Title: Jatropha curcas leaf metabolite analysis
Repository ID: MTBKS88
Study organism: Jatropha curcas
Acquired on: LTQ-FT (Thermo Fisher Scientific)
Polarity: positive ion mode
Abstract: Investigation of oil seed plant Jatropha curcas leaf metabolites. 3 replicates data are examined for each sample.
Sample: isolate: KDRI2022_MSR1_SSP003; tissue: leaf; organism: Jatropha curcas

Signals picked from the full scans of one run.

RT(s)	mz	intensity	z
1873	1041.360	3.9e3	-
1873	433.137	3.1e3	-
1873	271.190	3.1e3	-
1875	452.094	9.7e3	-
1875	381.036	9.5e3	-
1876	523.083	1.1e4	-
1876	491.336	8.2e3	-
1876	563.071	7.5e3	-
1876	376.048	3.0e3	-
1876	376.022	2.8e3	-
1878	405.208	7.3e3	2
1878	405.447	5.9e3	-
1878	721.177	5.6e3	-
1878	821.391	4.9e3	2
1878	553.930	4.5e3	-
1878	652.412	3.7e3	-
1879	484.231	8.9e3	-
1879	311.988	5.1e3	-
1879	298.189	4.2e3	-
1879	641.271	3.3e3	-
1879	1101.616	3.1e3	-
1881	570.325	6.6e3	-
1882	431.189	9.8e3	-
1882	426.234	7.5e3	-
1882	266.233	5.1e3	-
1882	742.289	3.1e3	-
1882	1125.599	2.8e3	-
1884	311.995	1.6e4	-
1884	540.613	1.5e4	-
1884	405.459	7.6e3	-
1884	405.208	7.1e3	2
1884	415.449	5.1e3	-
1884	405.447	5.0e3	-
1884	415.197	4.7e3	-
1884	203.096	3.3e3	-
1884	540.593	3.0e3	3
1885	249.206	8.8e3	-
1885	1124.650	8.6e3	-
1885	541.281	6.9e3	-
1885	309.004	5.8e3	-
1885	612.290	4.2e3	-
1885	579.271	3.7e3	-
1887	304.641	1.1e4	-
1887	539.536	4.3e3	-
1887	822.396	3.5e3	-
1887	635.295	3.3e3	-
1887	611.278	3.1e3	-
1889	514.286	1.1e4	-
1889	519.223	3.4e3	-
1889	377.047	3.0e3	-
1890	266.233	6.8e3	-
1890	405.459	4.1e3	-
1890	818.938	2.9e3	-
1892	208.037	5.9e3	-
1892	1102.616	3.3e3	-
1892	818.969	3.1e3	-
1896	665.263	1.1e4	-
1896	660.307	5.6e3	-
1898	381.036	7.7e3	-
1898	625.267	3.8e3	-
1898	817.975	3.5e3	-
1898	1118.640	3.2e3	1
1898	573.223	3.1e3	-
1899	415.197	8.0e3	-
1899	541.282	4.4e3	-
1901	271.189	1.2e4	-
1901	269.793	2.8e3	-
1903	208.039	7.4e3	-
1905	653.264	1.0e4	-
1905	491.336	8.9e3	1
1905	305.142	7.3e3	-
1905	405.196	6.1e3	-
1905	570.827	5.0e3	-
1905	298.189	3.6e3	-
1907	449.094	1.2e4	-
1907	574.087	5.3e3	-
1907	553.931	4.3e3	-
1908	449.103	1.1e4	-
1910	559.236	1.0e4	-
1910	309.004	6.6e3	-
1910	653.766	4.3e3	-
1910	1125.652	3.9e3	-
1910	539.624	3.8e3	-
1912	487.085	3.9e3	-
1916	487.215	1.9e4	-
1916	487.199	3.3e3	-
1917	482.260	1.1e4	-
1917	203.096	3.3e3	-
1919	304.641	1.3e4	-
1919	381.036	1.0e4	-
1919	533.260	9.2e3	-
1919	405.208	8.4e3	2
1919	1124.649	7.7e3	-
1919	561.840	7.4e3	2
1919	405.459	7.2e3	-
1919	305.135	7.0e3	-
1919	555.241	6.6e3	-
1919	818.412	4.8e3	-
1919	551.350	2.9e3	-
1919	822.395	2.9e3	-
1921	298.189	4.7e3	-
1921	821.863	3.0e3	2
1924	415.198	5.6e3	-
1930	540.947	1.4e4	-
1930	304.641	1.2e4	-
1930	304.633	9.7e3	-
1930	541.282	5.0e3	-
1930	743.033	3.7e3	-
1930	609.237	3.3e3	-
1930	376.022	2.9e3	-
1930	611.278	2.8e3	-
1930	294.264	2.7e3	-
1934	304.634	8.0e3	-
1934	818.915	4.3e3	-
1936	236.184	1.8e4	-
1936	811.903	7.3e3	-
1936	816.970	6.1e3	-
1936	539.629	3.5e3	-
1939	381.036	1.4e4	-
1939	470.357	1.0e4	-
1939	382.029	7.5e3	-
1939	515.217	4.1e3	-
1939	614.207	2.9e3	-
1939	818.939	2.7e3	-
1941	563.155	6.7e3	-
1941	405.459	6.3e3	-
1941	433.113	5.2e3	-
1941	819.987	4.0e3	-
1941	844.459	2.8e3	-
1942	415.449	7.9e3	-
1942	249.206	7.6e3	-
1942	415.198	6.8e3	-
1942	491.336	6.5e3	-
1942	405.196	6.3e3	-
1944	608.775	2.8e3	-
1948	812.976	2.7e3	-
1950	229.141	3.1e3	-
1952	309.004	7.2e3	-
1952	553.929	5.2e3	-
1952	609.304	4.5e3	-
1952	579.270	3.6e3	-
1954	271.189	1.7e4	-
1954	540.613	1.7e4	-
1954	553.262	1.5e4	-
1954	304.641	1.4e4	-
1954	437.144	1.2e4	-
1954	470.357	9.6e3	-
1954	304.634	9.6e3	-
1954	266.233	6.1e3	-
1954	435.129	3.3e3	-
1956	814.989	1.9e4	1
1956	405.208	7.9e3	2
1956	405.447	7.0e3	-
1956	311.001	6.4e3	-
1956	641.271	4.3e3	-
1958	551.352	3.5e3	-
1960	607.256	3.0e3	-
1961	821.392	4.7e3	1
1963	304.634	7.5e3	-
1963	814.973	4.5e3	-
1965	541.281	6.3e3	-
1965	611.278	4.2e3	-
1965	614.205	2.8e3	-
1965	822.911	2.8e3	-
1967	381.026	2.8e3	-
1969	311.995	1.6e4	-
1969	625.276	1.5e4	-
1969	304.641	1.2e4	2
1969	309.004	6.9e3	-
1969	631.263	5.5e3	-
1970	540.613	1.9e4	-
1970	661.261	1.2e4	2
1970	304.634	9.4e3	-
1970	843.456	7.9e3	-
1970	405.208	7.9e3	-
1970	305.136	7.5e3	-
1970	305.142	7.4e3	-
1970	812.992	7.4e3	-
1970	818.914	4.6e3	-
1970	832.397	4.5e3	-
1970	625.250	3.8e3	-
1970	608.275	3.6e3	-
1970	415.700	3.6e3	-
1970	376.022	3.3e3	-
1970	540.593	2.8e3	-
1970	553.241	2.7e3	-
1974	812.950	2.8e3	-
1976	307.994	1.9e4	1
1976	311.995	1.8e4	-
1976	539.622	5.6e3	-
1976	1103.704	4.8e3	-
1976	359.747	4.2e3	-
1976	469.339	3.9e3	-
1976	818.968	3.8e3	-
1976	405.709	3.4e3	-
1976	1101.616	3.1e3	1
1976	811.443	2.9e3	-
1976	270.133	2.8e3	-
1977	569.187	1.4e4	-
1977	591.169	1.1e4	-
1977	818.984	1.0e4	-
1977	405.196	7.2e3	-
1977	208.039	7.2e3	-
1977	405.459	6.9e3	-
1977	553.930	6.7e3	-
1977	311.001	5.8e3	-
1977	821.362	3.7e3	1
1977	551.853	3.5e3	-
1977	405.214	3.2e3	-
1977	812.918	2.8e3	-
1979	565.155	1.3e4	-
1979	304.641	1.1e4	-
1979	249.206	1.0e4	-
1979	415.198	7.0e3	-
1979	816.942	6.0e3	-
1979	608.267	4.9e3	-
1979	229.141	2.9e3	-
1979	817.974	2.7e3	-
1981	812.977	3.1e3	-
1983	535.237	8.8e3	-
1985	530.281	1.6e4	-
1985	581.187	9.3e3	-
1985	470.357	8.9e3	-
1985	272.191	4.1e3	-
1986	304.635	8.2e3	-
1986	309.004	6.5e3	-
1986	814.945	3.9e3	-
1988	570.827	4.6e3	-
1988	612.291	4.1e3	-
1992	208.039	6.8e3	-
1992	266.233	5.8e3	-
1992	415.198	4.8e3	-
1992	743.033	3.6e3	-
1994	1124.650	1.0e4	-
1994	445.206	7.6e3	-
1994	309.004	6.4e3	-
1994	305.136	5.3e3	-
1994	539.535	4.1e3	-
1994	562.320	3.0e3	-
1994	280.604	3.0e3	-
1995	541.282	5.3e3	-
1997	445.207	1.8e4	-
1997	498.238	1.7e4	1
1997	503.193	1.7e4	1
1997	498.248	1.4e4	1
1997	503.219	8.5e3	-
1997	481.228	7.9e3	-
1997	1089.504	3.7e3	1
1998	565.181	1.8e4	1
1998	571.198	8.2e3	-
1998	260.091	7.5e3	-
1998	405.208	6.3e3	-
1998	463.212	6.2e3	-
1998	249.128	5.8e3	-
1998	463.203	5.2e3	-
1998	1120.731	4.8e3	-
1998	500.202	4.6e3	-
1998	251.605	4.2e3	-
1998	983.432	3.7e3	-
1998	249.123	3.3e3	-
1998	251.600	3.2e3	-
1998	832.399	2.8e3	-
2000	818.413	5.6e3	-
2000	405.459	5.4e3	-
2000	229.141	4.9e3	-
2000	498.264	4.8e3	-
2000	301.158	3.4e3	-
2000	312.998	3.0e3	-
2001	607.241	3.0e3	-
2005	208.039	9.2e3	-
2005	271.059	4.9e3	-
2006	579.133	1.8e4	-
2006	289.576	1.6e4	-
2006	601.167	7.1e3	-
2006	685.106	4.3e3	-
2006	235.174	4.3e3	-
2006	608.276	3.3e3	-
2008	271.060	1.4e4	-
2008	289.577	1.3e4	-
2008	887.228	1.2e4	2
2008	663.124	1.2e4	-
2008	658.145	1.0e4	-
2008	289.591	1.0e4	2
2008	669.141	9.6e3	-
2008	300.570	6.7e3	-
2008	300.576	4.8e3	-
2008	271.055	3.8e3	-
2008	290.085	3.2e3	-
2009	1157.301	1.7e4	1
2009	289.584	1.7e4	2
2009	1187.446	1.6e4	1
2009	311.995	1.5e4	-
2009	578.668	7.9e3	-
2009	674.118	6.6e3	-
2011	236.184	2.2e4	-
2011	311.001	8.5e3	-
2011	359.754	6.9e3	-
2011	539.601	6.9e3	-
2011	623.136	6.7e3	-
2011	311.992	4.6e3	-
2011	1179.223	4.4e3	-
2011	578.644	4.2e3	-
2011	298.189	3.9e3	-
2011	380.042	3.5e3	-
2012	271.188	2.1e4	-
2012	601.145	1.4e4	-
2012	704.139	6.8e3	-
2012	381.036	6.8e3	-
2012	539.547	5.0e3	-
2012	704.117	4.1e3	-
2014	304.634	7.0e3	-
2020	304.641	1.0e4	2
2020	608.275	3.5e3	-
2022	308.004	3.7e3	-
2022	609.305	3.4e3	-
2022	485.199	3.4e3	-
2024	579.271	3.9e3	-
2026	271.188	1.9e4	-
2028	701.299	6.6e3	-
2028	814.973	6.0e3	-
2028	309.004	5.4e3	-
2028	553.589	3.5e3	-
2028	376.022	3.1e3	-
2032	381.036	9.1e3	-
2032	266.233	6.1e3	-
2032	305.136	6.0e3	-
2032	405.459	5.8e3	-
2032	814.945	4.3e3	-
2032	415.198	3.7e3	-
2032	203.096	3.3e3	-
2034	541.611	3.6e3	-
2038	311.001	6.8e3	-
2038	304.637	2.8e3	-
2040	816.987	2.0e4	-
2040	311.995	1.2e4	-
2040	816.942	4.4e3	-
2040	266.233	4.3e3	-
2042	1124.650	9.2e3	-
2042	470.357	7.8e3	-
2042	405.204	4.2e3	-
2044	541.281	7.9e3	-
2044	415.448	4.9e3	-
2044	311.001	4.5e3	-
2044	257.163	2.9e3	-
2045	271.189	1.9e4	-
2045	553.929	5.9e3	-
2045	383.165	4.2e3	-
2045	626.279	4.2e3	-
2045	727.376	3.0e3	-
2047	749.357	9.4e3	1
2047	744.402	6.5e3	-
2047	266.233	5.0e3	-
2047	819.987	3.8e3	-
2047	579.271	2.7e3	-
2049	309.004	6.5e3	-
2049	601.229	4.1e3	-
2049	229.141	3.4e3	-
2049	812.977	3.1e3	-
2053	811.905	9.0e3	-
2057	541.281	5.2e3	-
2057	844.459	3.3e3	-
2059	503.210	1.3e4	-
2059	562.342	3.8e3	-
2059	492.340	3.0e3	-
2061	498.255	1.4e4	-
2061	449.108	1.2e4	-
2061	305.135	7.2e3	-
2061	405.208	7.1e3	-
2061	405.447	5.2e3	-
2061	631.263	3.3e3	-
2061	625.266	3.2e3	-
2062	405.459	5.4e3	-
2062	405.698	2.9e3	-
2064	1032.444	4.8e3	-
2064	813.995	2.9e3	-
2066	271.188	2.2e4	-
2068	535.236	8.7e3	-
2068	530.281	6.9e3	-
2068	449.094	4.3e3	-
2068	743.034	3.6e3	-
2069	1192.518	1.5e4	1
2069	433.100	8.5e3	-
2069	405.206	5.6e3	-
2071	433.110	6.2e3	-
2071	415.449	5.1e3	-
2073	236.184	1.8e4	-
2073	611.278	2.7e3	-
2075	309.004	7.2e3	-
2075	609.305	3.8e3	-
2075	551.352	3.7e3	-
2077	814.989	1.9e4	-
2077	553.262	1.4e4	3
2077	405.208	7.5e3	2
2077	810.439	7.0e3	1
2077	541.281	6.5e3	-
2077	415.198	4.8e3	-
2077	818.414	3.7e3	-
2077	324.207	3.1e3	-
2078	236.182	6.3e3	-
2078	405.447	5.9e3	-
